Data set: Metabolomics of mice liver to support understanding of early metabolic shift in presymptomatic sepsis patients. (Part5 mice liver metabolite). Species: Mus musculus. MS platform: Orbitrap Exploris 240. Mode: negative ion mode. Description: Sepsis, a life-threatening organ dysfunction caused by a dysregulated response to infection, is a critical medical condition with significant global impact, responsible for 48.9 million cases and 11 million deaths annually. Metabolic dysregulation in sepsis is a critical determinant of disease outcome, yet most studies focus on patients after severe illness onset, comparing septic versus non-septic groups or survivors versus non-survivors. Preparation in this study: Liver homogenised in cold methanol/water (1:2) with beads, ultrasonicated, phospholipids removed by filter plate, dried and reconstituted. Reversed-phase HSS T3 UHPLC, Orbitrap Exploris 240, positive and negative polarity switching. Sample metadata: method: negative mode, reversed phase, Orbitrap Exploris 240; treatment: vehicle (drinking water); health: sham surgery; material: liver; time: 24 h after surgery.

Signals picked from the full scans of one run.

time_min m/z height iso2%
1.47 239.930 8.5e4 -
1.47 260.089 7.9e4 -
1.47 267.994 6.8e4 -
1.47 241.926 4.8e4 -
1.47 274.105 4.6e4 -
1.49 237.934 2.2e5 -
1.49 247.962 1.2e5 -
1.50 344.947 3.4e5 67
1.50 273.910 3.0e5 -
1.50 275.907 2.0e5 -
1.50 354.976 1.8e5 -
1.50 308.971 1.3e5 -
1.50 183.848 1.3e5 -
1.50 319.000 1.1e5 -
1.50 365.005 1.1e5 -
1.50 159.869 1.0e5 -
1.50 185.845 7.6e4 -
1.50 380.924 7.2e4 -
1.50 382.921 6.9e4 -
1.50 356.973 6.3e4 -
1.50 488.981 5.9e4 -
1.50 180.879 5.2e4 -
1.50 336.052 4.9e4 -
1.52 205.840 2.3e5 -
1.52 207.837 2.3e5 -
1.52 137.899 2.2e5 -
1.52 197.902 2.2e5 -
1.52 219.845 1.6e5 -
1.52 178.880 1.4e5 -
1.52 238.875 1.4e5 -
1.52 229.874 1.2e5 -
1.52 148.879 1.0e5 -
1.52 221.842 1.0e5 -
1.52 163.847 9.3e4 -
1.52 228.846 9.2e4 -
1.52 248.904 9.2e4 -
1.52 161.850 8.0e4 -
1.52 199.899 7.4e4 -
1.52 123.902 6.8e4 -
1.52 219.863 6.8e4 -
1.52 220.909 6.2e4 -
1.52 129.867 6.1e4 -
1.52 223.902 5.7e4 -
1.52 153.913 5.4e4 -
1.52 240.872 5.4e4 -
1.52 465.787 5.0e4 -
1.52 158.908 4.5e4 -
1.52 231.871 4.3e4 -
1.52 133.907 4.2e4 -
1.53 100.934 1.1e5 -
1.53 511.793 6.0e4 -
1.53 173.926 4.9e4 -
1.53 85.947 4.5e4 -
1.54 88.040 2.9e5 -
1.54 203.067 2.3e5 -
1.54 185.057 1.1e5 -
1.54 143.952 9.6e4 -
1.54 185.947 9.3e4 -
1.54 549.168 7.8e4 -
1.54 154.947 6.9e4 -
1.54 186.934 6.5e4 -
1.54 236.930 5.3e4 -
1.55 304.115 3.3e5 -
1.55 129.019 3.2e5 -
1.55 208.986 3.0e5 -
1.55 111.009 2.6e5 -
1.55 232.931 2.2e5 -
1.55 142.999 2.1e5 -
1.55 188.941 1.8e5 -
1.55 216.099 1.7e5 -
1.55 355.009 1.6e5 -
1.55 229.937 1.2e5 -
1.55 157.931 1.1e5 -
1.55 85.029 9.5e4 -
1.55 145.062 9.3e4 -
1.55 210.983 9.2e4 -
1.55 191.050 9.0e4 -
1.55 195.051 9.0e4 -
1.55 229.048 7.5e4 -
1.55 250.003 6.8e4 -
1.55 219.015 5.4e4 -
1.55 128.035 5.0e4 -
1.55 196.941 4.9e4 -
1.55 189.940 4.9e4 -
1.56 315.885 2.9e5 -
1.56 102.949 2.7e5 -
1.56 317.882 1.7e5 -
1.56 71.014 1.2e5 -
1.56 289.937 1.1e5 -
1.56 279.908 1.0e5 -
1.56 325.913 9.5e4 -
1.56 435.959 8.7e4 -
1.56 236.005 8.6e4 -
1.56 335.942 7.4e4 -
1.56 102.934 5.8e4 -
1.57 253.131 1.3e5 -
1.58 331.948 1.8e5 -
1.58 166.018 1.5e5 -
1.58 215.937 9.2e4 -
1.60 221.902 2.4e5 -
1.60 257.879 1.4e5 -
1.60 232.939 1.1e5 -
1.60 222.910 9.3e4 -
1.60 259.876 8.4e4 -
1.60 320.955 7.6e4 -
1.60 227.937 7.2e4 -
1.60 159.011 7.2e4 -
1.60 177.913 7.1e4 -
1.60 319.947 6.7e4 -
1.60 390.870 6.3e4 -
1.61 102.949 2.3e5 -
1.61 339.838 8.4e4 -
1.61 125.018 7.6e4 -
1.61 228.081 4.5e4 -
1.62 207.051 1.2e5 -
1.63 257.819 9.5e4 -
1.63 123.902 8.4e4 -
1.64 133.906 5.2e4 -
1.66 219.845 1.7e5 -
1.66 255.822 8.7e4 -
1.66 303.922 6.5e4 -
1.67 100.934 2.2e5 -
1.67 249.055 1.3e5 -
1.67 221.843 1.2e5 -
1.67 165.844 6.3e4 -
1.67 305.918 4.6e4 -
1.67 157.863 4.3e4 -
1.67 119.907 4.2e4 -
1.70 338.859 4.5e4 -
1.71 144.923 8.3e4 -
1.71 145.881 4.5e4 -
1.72 102.934 7.6e4 -
1.72 453.787 4.8e4 -
1.73 163.941 1.6e5 -
1.73 199.899 1.6e5 -
1.73 153.913 1.1e5 -
1.73 656.715 7.4e4 -
1.73 275.919 7.0e4 -
1.73 169.907 5.5e4 -
1.73 141.912 4.8e4 -
1.73 496.790 4.6e4 -
1.73 265.851 4.3e4 -
1.75 161.850 1.7e5 -
1.75 187.874 1.5e5 -
1.75 219.863 1.5e5 -
1.75 123.902 1.3e5 -
1.75 129.867 1.2e5 -
1.75 179.936 1.2e5 -
1.75 189.871 9.6e4 -
1.75 293.885 9.2e4 -
1.75 213.873 8.7e4 -
1.75 133.907 8.3e4 -
1.75 123.878 7.9e4 -
1.75 91.912 6.6e4 -
1.75 265.890 6.6e4 -
1.75 143.884 6.2e4 -
1.75 352.854 5.8e4 -
1.75 220.909 5.7e4 -
1.75 283.856 5.2e4 -
1.75 463.794 5.2e4 -
1.75 252.916 5.0e4 -
1.75 242.888 4.9e4 -
1.75 498.785 4.7e4 -
1.75 315.864 4.5e4 -
1.75 210.879 4.3e4 -
1.75 155.910 4.3e4 -
1.75 171.879 4.2e4 -
1.75 122.894 4.2e4 -
1.76 163.847 1.6e5 -
1.76 209.834 1.4e5 -
1.76 238.875 1.1e5 -
1.76 223.902 1.0e5 -
1.76 248.904 7.8e4 -
1.76 148.879 7.7e4 -
1.76 303.912 6.5e4 -
1.76 228.846 6.0e4 -
1.76 240.872 4.4e4 -
1.77 231.871 7.2e4 -
1.77 196.073 4.5e4 -
1.78 230.115 2.3e5 -
1.79 358.210 1.3e5 -
1.79 307.856 1.2e5 -
1.79 465.787 9.1e4 -
1.79 236.930 8.9e4 -
1.81 304.869 1.8e5 -
1.81 348.859 1.8e5 -
1.81 101.941 1.3e5 -
1.81 322.045 1.1e5 -
1.81 274.859 7.7e4 -
1.81 254.982 7.6e4 -
1.82 240.937 1.2e5 -
1.82 143.935 1.1e5 -
1.82 318.953 9.6e4 -
1.82 373.927 8.6e4 -
1.82 242.934 8.3e4 -
1.82 103.920 6.9e4 -
1.82 158.908 6.6e4 -
1.82 232.041 5.9e4 -
1.82 213.918 5.7e4 -
1.83 378.073 3.2e5 -
